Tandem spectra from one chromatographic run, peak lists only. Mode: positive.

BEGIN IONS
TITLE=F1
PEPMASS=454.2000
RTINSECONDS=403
163.1116 1
164.0155 1
184.0670 1
187.1128 1
189.1668 1
193.1239 1
219.0977 10
220.1016 1
233.1122 2
233.1938 1
301.1793 1
303.1913 10
304.1911 3
305.2082 1
349.2257 1
403.2888 1
404.2661 1
424.2526 1
451.2047 1
451.2900 2
452.3018 1
454.1994 100
END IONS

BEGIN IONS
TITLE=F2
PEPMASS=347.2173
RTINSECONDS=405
102.0374 7
105.0707 13
112.1151 6
121.0993 7
123.0796 7
125.0565 7
145.0842 10
153.0815 7
161.0519 15
179.0514 8
179.1376 6
184.0751 10
190.0565 9
203.1197 9
206.0938 6
209.1098 13
213.0999 7
234.0997 7
307.1822 6
345.1417 14
345.2037 100
347.2180 75
END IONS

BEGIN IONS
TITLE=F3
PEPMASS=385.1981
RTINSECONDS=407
119.0827 6
121.0986 14
133.0965 5
135.1175 6
145.0968 5
147.1148 20
175.1139 19
201.0886 5
203.1027 45
207.1021 8
269.1201 14
279.1018 13
297.1126 34
297.1767 8
298.1116 8
307.1648 9
325.1802 10
326.1799 5
335.1667 10
353.1732 24
354.1746 8
385.1984 100
END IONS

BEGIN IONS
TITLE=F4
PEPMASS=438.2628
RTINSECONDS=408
135.0448 1
148.1112 1
149.0605 1
149.0955 1
175.0745 2
176.1080 1
177.0896 5
178.0934 1
191.1055 17
192.1044 6
204.1030 2
248.1635 23
249.1649 4
250.1658 1
260.0965 1
260.1623 11
261.1611 2
262.1704 1
382.1989 6
383.2046 2
395.2738 1
438.2618 100
END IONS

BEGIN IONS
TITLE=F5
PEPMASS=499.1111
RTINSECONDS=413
107.0906 4
175.1108 4
184.0740 4
185.0802 4
287.2044 4
346.2313 10
348.0424 11
348.1013 100
349.0995 18
367.2071 3
497.3153 5
499.1136 19
END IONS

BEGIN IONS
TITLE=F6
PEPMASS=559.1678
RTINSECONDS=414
172.9896 1
214.0255 3
274.0500 1
282.0188 2
283.0194 1
324.0594 2
325.0706 1
336.0610 1
363.0216 22
364.0260 5
365.0219 2
487.0694 1
488.0818 5
489.0754 2
490.0895 1
559.1679 100
END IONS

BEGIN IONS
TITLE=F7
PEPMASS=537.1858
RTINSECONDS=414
95.0487 9
123.0415 8
136.0191 37
152.0145 60
153.0171 4
161.0960 4
164.0157 43
165.0231 4
202.0298 6
228.0424 9
246.0567 100
247.0592 20
248.0484 4
256.0420 7
274.0512 69
275.0548 10
276.0544 3
END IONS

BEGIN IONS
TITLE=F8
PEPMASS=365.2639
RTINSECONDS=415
95.0820 5
105.0680 9
133.0961 10
135.1134 7
139.0827 6
145.0970 8
161.1263 10
171.1175 10
178.1264 8
179.0712 7
184.0657 10
187.1409 7
203.0376 7
209.1130 18
224.1300 7
238.1407 6
280.1245 5
299.1599 6
332.2351 7
353.1812 7
363.2488 63
365.2631 100
END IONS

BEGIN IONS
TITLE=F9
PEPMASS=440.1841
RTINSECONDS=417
177.0512 6
268.0395 8
328.0602 82
329.0623 12
330.0628 4
438.2346 3
438.2624 3
440.1833 100
END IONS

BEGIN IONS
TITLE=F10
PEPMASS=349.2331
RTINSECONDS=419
95.0515 4
124.9956 5
143.0810 4
147.0388 4
169.0609 4
176.0959 4
184.0689 10
193.1303 4
199.1454 4
229.0581 4
264.2314 5
264.2585 7
269.1891 4
270.1447 4
278.2780 6
293.0669 4
299.9690 4
308.2450 4
321.0958 5
336.1345 22
347.2024 8
349.2306 100
END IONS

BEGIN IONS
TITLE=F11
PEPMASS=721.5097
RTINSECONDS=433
184.0725 54
185.0753 4
365.2637 5
377.2023 2
421.2348 2
721.5057 100
END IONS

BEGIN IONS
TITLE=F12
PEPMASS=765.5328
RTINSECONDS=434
146.9794 6
184.0715 100
185.0743 25
186.0759 19
187.0795 4
365.2701 3
421.2310 22
422.2332 6
765.5314 31
END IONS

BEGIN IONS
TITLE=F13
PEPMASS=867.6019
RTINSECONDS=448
177.1054 2
184.0709 9
209.1112 2
404.1657 11
405.1695 6
555.1739 59
556.1749 32
557.1672 12
558.1701 3
867.6022 100
END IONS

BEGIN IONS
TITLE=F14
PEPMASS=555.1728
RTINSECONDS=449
404.1628 100
405.1655 26
406.1625 7
555.1723 56
END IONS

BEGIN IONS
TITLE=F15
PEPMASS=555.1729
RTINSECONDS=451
404.1627 100
405.1660 26
406.1630 7
555.1725 64
END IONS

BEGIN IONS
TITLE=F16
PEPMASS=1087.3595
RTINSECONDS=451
404.1640 4
555.1729 100
556.1759 32
557.1730 12
END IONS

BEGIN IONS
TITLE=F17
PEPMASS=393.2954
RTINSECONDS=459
95.0862 1
99.0428 1
107.0849 2
111.0786 1
143.0913 1
151.1180 1
209.1066 2
237.1440 1
252.0711 1
280.0977 2
281.1200 2
334.2285 1
337.1844 3
347.1815 1
351.2434 9
352.2408 1
353.2678 1
361.2612 1
363.2874 1
391.2667 2
391.3027 2
393.2950 100
END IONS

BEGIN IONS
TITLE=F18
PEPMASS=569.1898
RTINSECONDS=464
418.1786 100
419.1792 23
420.1832 5
569.1886 41
END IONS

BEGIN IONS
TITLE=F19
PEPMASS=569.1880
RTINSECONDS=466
418.1778 100
419.1814 25
420.1749 9
569.1898 45
END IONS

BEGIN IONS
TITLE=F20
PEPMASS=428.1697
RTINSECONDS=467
161.0941 50
162.0979 5
175.1100 22
231.1723 100
232.1756 18
261.1825 4
END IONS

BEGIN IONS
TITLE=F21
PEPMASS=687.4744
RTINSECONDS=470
103.0742 1
133.0834 2
145.1199 1
159.1342 1
173.1187 1
177.1125 2
184.0740 4
191.1250 1
199.0970 1
209.1149 1
231.1756 1
277.1306 1
349.2325 1
359.1922 1
377.2020 1
392.2446 1
669.4086 1
684.4290 1
684.4734 2
685.3005 1
685.4641 17
687.4783 100
END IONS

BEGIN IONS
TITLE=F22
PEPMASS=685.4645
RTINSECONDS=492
133.0835 4
145.0863 2
157.0929 2
159.1436 2
177.1141 4
178.1136 5
184.0698 15
199.0956 3
209.1243 3
235.1476 3
375.2511 3
378.2261 2
387.2101 3
389.2634 2
417.2428 2
419.2384 2
431.2658 2
547.3570 2
563.3474 3
682.2839 2
683.4507 2
685.4662 100
END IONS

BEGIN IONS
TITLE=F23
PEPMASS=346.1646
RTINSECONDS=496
95.0820 6
109.1000 17
123.1152 14
137.1309 7
166.9859 7
167.9928 100
168.9935 6
169.9888 9
208.0237 25
209.0278 4
234.0404 11
344.2972 4
346.1634 10
END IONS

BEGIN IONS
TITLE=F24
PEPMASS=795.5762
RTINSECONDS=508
133.0853 8
146.9796 37
184.0718 100
599.4995 10
603.5327 5
611.5030 8
625.5123 12
626.5095 5
653.5513 11
654.5484 6
723.4969 16
724.4951 6
735.4879 17
749.5115 18
750.5173 6
760.5927 6
782.5649 39
783.5706 30
784.5625 6
786.6041 8
792.5731 5
795.5671 14
END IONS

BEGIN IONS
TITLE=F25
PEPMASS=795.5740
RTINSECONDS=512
146.9807 38
184.0723 100
185.0728 5
599.4978 10
600.5034 5
611.4701 5
611.5037 6
625.5192 14
626.5223 9
653.5501 7
723.4907 19
724.4955 8
735.4935 11
736.5037 6
749.5078 18
750.5173 10
782.5664 42
783.5746 19
784.5724 7
786.5938 12
787.6104 5
795.5732 13
END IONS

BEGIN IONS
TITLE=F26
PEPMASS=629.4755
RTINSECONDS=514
209.1104 3
331.2234 4
349.2324 77
350.2362 18
478.3662 6
627.4418 3
629.4728 100
END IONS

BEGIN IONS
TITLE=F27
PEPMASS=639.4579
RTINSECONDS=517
129.0855 3
147.0819 3
265.2535 4
283.2659 4
305.1976 3
331.2238 100
332.2256 17
639.4581 35
END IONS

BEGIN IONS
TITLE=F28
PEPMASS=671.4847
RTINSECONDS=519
133.0770 2
164.1153 1
177.1123 2
184.0827 2
199.0925 2
206.1207 2
209.1138 2
213.1086 2
255.1601 2
257.1421 2
264.1264 1
379.2061 2
389.2568 2
390.1849 2
391.2617 2
485.3132 2
489.2924 2
517.3216 2
571.3231 2
669.3789 2
669.4461 2
671.4825 100
END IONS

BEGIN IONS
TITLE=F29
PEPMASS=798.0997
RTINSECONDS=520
146.9797 18
184.0716 100
185.0750 7
599.4990 6
603.5373 4
625.5133 13
626.5137 6
723.4938 8
724.4989 4
749.5107 18
750.5143 8
782.5641 21
783.5706 9
784.5768 4
786.5974 14
787.6042 8
794.5746 4
795.5560 4
796.5786 3
END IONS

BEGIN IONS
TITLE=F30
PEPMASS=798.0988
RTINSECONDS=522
146.9800 17
184.0716 100
185.0776 7
599.5075 5
625.5170 11
626.5231 6
723.4876 8
724.5040 4
749.5106 18
750.5161 7
782.5687 22
783.5698 9
784.5665 3
786.6045 22
787.6062 10
794.5647 4
795.5656 4
796.5897 5
END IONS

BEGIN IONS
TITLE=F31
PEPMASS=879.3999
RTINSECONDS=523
146.9787 39
184.0690 11
406.1463 14
407.1449 15
420.1595 17
459.0401 13
483.0837 12
571.1653 100
572.1704 37
573.1689 17
603.5310 11
625.5179 36
626.5178 18
749.4987 44
750.5054 28
808.4740 14
808.5821 70
809.5227 11
809.5836 37
810.5855 17
877.3784 17
879.4017 44
END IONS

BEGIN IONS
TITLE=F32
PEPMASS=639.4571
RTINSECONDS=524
283.2625 5
331.2228 88
332.2242 15
333.2095 4
333.2249 5
415.2795 6
639.4558 100
END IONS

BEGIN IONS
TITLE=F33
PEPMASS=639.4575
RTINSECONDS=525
331.2201 100
332.2253 20
333.1993 8
415.2855 4
639.4557 100
END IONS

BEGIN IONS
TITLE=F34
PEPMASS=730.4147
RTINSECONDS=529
184.0718 100
209.1151 5
257.1502 16
261.1487 8
310.0516 6
350.0812 29
405.1663 10
406.1763 5
420.1630 6
421.1674 9
422.1742 15
438.1670 10
451.3134 6
496.2367 5
516.2858 5
544.2837 9
588.3039 6
602.3291 10
603.3364 5
630.3238 16
702.4152 5
730.4130 40
END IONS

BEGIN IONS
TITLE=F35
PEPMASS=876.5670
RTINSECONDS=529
146.9799 14
336.0661 16
376.1721 27
406.1439 100
407.1471 32
420.1531 14
459.0421 11
483.0820 31
496.2470 29
499.0761 69
500.0759 12
554.1672 34
570.1640 17
571.1663 46
572.1711 11
587.1671 14
625.5187 12
749.5100 16
751.3300 11
779.3156 34
808.5820 32
809.5828 19
END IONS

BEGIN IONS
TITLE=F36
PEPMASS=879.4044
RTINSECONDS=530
261.1443 10
336.0635 13
376.1691 29
406.1433 100
407.1465 33
420.1595 16
459.0431 9
483.0794 34
496.2465 22
499.0742 59
500.0787 19
554.1653 24
555.1674 10
570.1618 12
571.1674 40
572.1742 12
587.1604 13
693.2823 11
779.3176 24
780.3256 11
808.5790 11
879.4069 76
END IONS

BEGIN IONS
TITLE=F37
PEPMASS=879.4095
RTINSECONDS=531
146.9807 19
376.1705 36
406.1428 97
407.1479 31
420.1607 15
457.0319 15
483.0829 25
496.2518 22
499.0781 98
500.0848 22
554.1636 17
570.1637 25
571.1721 47
572.1721 18
587.1672 15
625.5169 23
693.2804 32
749.5099 26
779.3233 18
808.5815 36
809.5850 20
879.4072 100
END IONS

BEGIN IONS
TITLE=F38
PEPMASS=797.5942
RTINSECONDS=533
146.9811 19
184.0720 100
185.0748 6
599.5048 6
603.5385 4
625.5169 11
626.5223 6
723.4963 6
724.4958 3
749.5104 18
750.5079 8
782.5676 17
783.5743 8
786.6010 21
787.6048 9
794.5607 4
795.5545 3
797.5838 6
END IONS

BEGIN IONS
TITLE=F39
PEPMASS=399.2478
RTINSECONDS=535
95.0847 15
97.0864 15
98.9828 48
137.1287 23
167.9946 100
184.0729 39
199.0746 26
264.2723 24
328.2689 19
329.2239 19
329.2714 89
330.2717 17
361.2595 34
397.2654 23
END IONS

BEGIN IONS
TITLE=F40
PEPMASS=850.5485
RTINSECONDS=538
146.9802 11
184.0762 7
186.1246 3
421.2332 4
577.5179 4
599.4420 5
599.4960 9
600.4509 3
723.3568 3
723.4931 18
724.4995 7
725.5110 3
780.5536 10
781.5558 3
782.4005 6
782.5662 100
783.5630 41
784.5662 21
847.4720 3
847.5375 4
847.5835 4
END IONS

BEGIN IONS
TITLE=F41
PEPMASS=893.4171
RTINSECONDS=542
336.0675 15
390.1840 34
420.1572 100
421.1614 33
434.1728 18
459.0413 13
483.0788 29
496.2448 36
499.0728 66
500.0713 15
513.0909 18
527.1085 21
568.1849 18
572.2726 13
584.1707 20
585.1836 52
586.2021 20
601.1868 19
707.2878 21
793.3188 28
794.3347 16
893.4201 73
END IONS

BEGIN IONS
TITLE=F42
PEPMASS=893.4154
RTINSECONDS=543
261.1442 14
390.1830 42
420.1587 100
421.1592 32
434.1694 20
459.0378 14
483.0811 26
496.2480 24
499.0638 50
513.0906 35
514.1022 14
527.0974 24
568.1764 18
584.1678 25
585.1821 63
586.1871 20
601.1824 21
707.2935 29
793.3367 25
794.3123 15
808.5891 14
893.4185 79
END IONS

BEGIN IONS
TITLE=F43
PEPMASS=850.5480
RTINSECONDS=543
133.0826 4
146.9736 7
184.0719 5
186.1254 4
431.2791 4
599.4935 9
600.4957 5
723.4712 20
724.4843 7
780.5569 8
781.5448 6
782.5629 100
783.5689 51
784.4813 5
784.5617 9
785.5956 3
850.5600 9
END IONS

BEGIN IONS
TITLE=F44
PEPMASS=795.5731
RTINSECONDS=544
146.9790 25
184.0712 100
185.0785 5
599.4995 6
600.5021 4
603.5337 4
613.5175 5
625.5134 16
626.5237 6
723.4971 10
724.4922 4
737.5073 9
738.5161 4
749.5071 23
750.5088 10
751.5201 4
782.5656 25
783.5706 13
784.5714 4
786.5994 30
787.6027 13
795.5668 7
END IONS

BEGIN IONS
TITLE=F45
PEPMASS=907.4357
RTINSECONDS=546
146.9805 22
289.1813 22
305.9824 30
336.0636 20
376.1769 32
406.1036 29
406.1414 98
407.1508 34
434.1780 30
483.0807 43
499.0578 47
499.0767 53
500.0812 20
524.2783 20
554.1733 23
555.1777 23
571.1755 33
572.1776 19
587.1620 24
599.1673 22
808.5916 21
907.4337 100
END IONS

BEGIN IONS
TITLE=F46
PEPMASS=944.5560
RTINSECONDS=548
146.9816 27
184.0665 5
421.2289 9
465.2368 6
603.4761 4
603.5400 8
604.5500 6
625.5179 36
626.5136 15
627.5158 4
749.5021 28
750.5195 13
751.5134 5
808.3823 5
808.5818 100
809.4602 4
809.5878 42
810.5085 6
810.5942 16
876.5574 4
941.6766 4
942.5200 4
END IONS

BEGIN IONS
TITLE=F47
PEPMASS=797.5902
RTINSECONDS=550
146.9806 25
184.0719 100
185.0728 5
599.5090 5
603.5316 3
613.5275 4
625.5228 13
626.5192 7
723.4949 9
724.5095 4
737.5081 10
738.5099 4
749.5107 17
750.5126 9
782.5671 19
783.5705 9
784.5779 4
786.6052 24
787.6033 12
794.5659 7
795.5729 5
797.5852 11
END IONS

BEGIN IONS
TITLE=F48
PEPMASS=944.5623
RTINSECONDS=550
146.9800 33
184.0808 4
421.2319 24
422.2413 4
465.2457 4
603.5384 15
604.5513 5
625.4156 4
625.4567 9
625.5289 30
626.5202 20
749.2776 5
749.5087 39
750.5165 19
751.5190 5
808.3671 4
808.5800 100
809.4565 6
809.5851 50
810.5900 11
876.5536 4
941.6035 4
END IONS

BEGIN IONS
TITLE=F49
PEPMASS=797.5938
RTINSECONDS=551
146.9800 23
184.0726 100
185.0745 5
599.5018 7
603.5266 6
613.5177 7
625.5161 15
626.5173 5
723.4924 7
724.5043 4
737.5105 13
738.5048 4
749.5057 23
750.5045 10
782.5705 27
783.5697 12
784.5672 6
786.6009 25
787.6024 7
794.5762 7
795.5657 7
797.5911 15
END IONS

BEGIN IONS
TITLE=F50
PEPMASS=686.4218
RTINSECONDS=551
133.0828 2
199.0983 3
213.1086 3
233.1913 7
304.1333 4
321.2373 2
331.2073 3
359.2604 3
374.2258 2
380.2244 2
404.1734 2
421.2317 4
445.2961 3
535.3959 3
535.4264 4
536.4105 2
683.3842 3
683.4285 3
683.4819 3
684.4576 4
684.5952 7
686.4240 100
END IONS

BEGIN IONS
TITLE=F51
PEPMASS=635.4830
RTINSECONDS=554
209.1175 4
237.1424 5
257.1483 5
263.1521 4
307.2219 8
329.2101 9
331.2167 4
345.1974 7
347.2177 9
349.2338 22
350.2381 10
361.2373 16
362.2343 4
377.2636 7
379.2427 29
380.2490 4
617.4043 5
617.4704 18
618.4861 3
632.5021 8
633.5002 58
635.4860 100
END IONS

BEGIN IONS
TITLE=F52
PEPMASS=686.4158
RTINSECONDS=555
209.1145 1
233.1891 3
261.1466 1
263.1511 1
303.1317 1
331.2229 3
374.2001 1
377.2610 1
404.1266 2
404.1644 3
407.2632 1
420.2970 2
471.3065 1
535.3388 2
535.4106 9
536.4182 4
623.4162 1
683.4896 2
684.3915 2
684.4990 3
684.5963 3
686.4184 100
END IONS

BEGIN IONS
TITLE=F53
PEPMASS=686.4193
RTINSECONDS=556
121.0618 1
191.1261 1
233.1903 5
303.1418 1
373.2170 1
375.2324 1
377.2061 1
392.1576 1
404.1621 3
405.1591 1
420.2910 1
421.2333 1
535.3288 1
535.4160 9
536.3121 1
536.4105 4
683.4071 1
683.4495 2
683.4957 2
684.4136 1
684.4745 2
686.4202 100
END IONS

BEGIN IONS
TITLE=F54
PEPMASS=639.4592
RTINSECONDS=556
209.1158 19
233.1884 10
257.1510 80
259.1322 19
261.1394 27
275.1645 11
283.2596 16
311.2798 10
313.2173 10
317.2309 10
330.2122 20
331.2224 31
332.2216 18
345.2022 27
347.2114 16
379.2382 15
511.3834 10
539.3627 10
618.4703 13
636.4924 48
637.4777 25
639.4576 100
END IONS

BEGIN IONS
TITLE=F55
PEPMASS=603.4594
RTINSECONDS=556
196.1073 2
209.1130 2
210.0903 2
231.1750 7
307.1509 2
319.2092 2
321.2382 2
347.2189 7
348.2299 2
349.2323 7
350.2209 2
377.3026 2
447.3406 2
450.3513 2
459.3880 2
503.4066 2
565.3740 2
600.5093 3
601.3527 3
601.4627 7
601.4853 8
603.4563 100
END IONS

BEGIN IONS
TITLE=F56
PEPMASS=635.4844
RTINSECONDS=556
209.1160 9
249.1271 6
249.1528 8
250.1500 5
257.1536 11
264.2687 5
307.2274 4
329.2066 10
331.2161 6
347.2126 8
349.2336 82
350.2330 16
361.2357 4
379.2455 29
380.2589 4
603.4487 4
617.4783 17
618.4745 11
632.4304 4
632.4857 8
633.5083 55
635.4832 100
END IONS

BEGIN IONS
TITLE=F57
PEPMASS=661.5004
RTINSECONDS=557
133.0860 4
209.1128 4
221.1099 5
233.1937 20
263.1485 4
307.2189 4
329.2081 7
347.2177 5
361.2278 8
375.2570 4
377.2639 10
379.2440 20
380.2459 7
643.4089 4
643.4948 12
644.4801 5
658.4557 5
658.5133 8
659.3262 4
659.4785 18
659.5147 18
661.5063 100
END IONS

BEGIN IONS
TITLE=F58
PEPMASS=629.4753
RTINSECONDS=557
209.1017 6
209.1192 6
249.1434 4
259.1231 3
261.1726 3
275.1189 6
281.1841 4
307.2298 4
333.1991 3
335.2205 3
338.2462 3
345.2100 6
347.2112 4
349.1518 3
349.2380 26
350.1988 5
350.2358 4
352.1449 4
375.2403 3
627.3932 4
627.4890 8
629.4771 100
END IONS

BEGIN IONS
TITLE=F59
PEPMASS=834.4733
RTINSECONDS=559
146.9801 11
184.0707 21
336.0644 9
361.2058 8
376.1682 37
377.1718 9
406.1426 100
407.1487 41
408.1472 12
438.1526 8
454.1382 15
509.2339 9
526.2318 9
542.2388 10
558.2659 7
644.2974 6
648.3579 12
649.3561 8
649.5098 8
650.5360 6
832.5742 7
834.4745 53
END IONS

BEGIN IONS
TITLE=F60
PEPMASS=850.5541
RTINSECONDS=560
146.9789 41
280.1899 4
422.1273 7
567.3832 4
577.5187 14
578.5253 8
598.4808 4
599.4991 38
600.4701 7
600.5066 12
723.4930 53
724.4952 18
725.5053 7
780.5564 6
781.5214 7
781.5714 5
782.4160 4
782.5667 100
783.5791 43
784.5759 12
847.5215 4
848.6420 4
END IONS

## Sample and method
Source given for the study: animalia
Instrument: maXis
Preparation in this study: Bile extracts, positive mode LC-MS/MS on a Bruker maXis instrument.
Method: positive mode LC-MS/MS, maXis
Material: bile
Project: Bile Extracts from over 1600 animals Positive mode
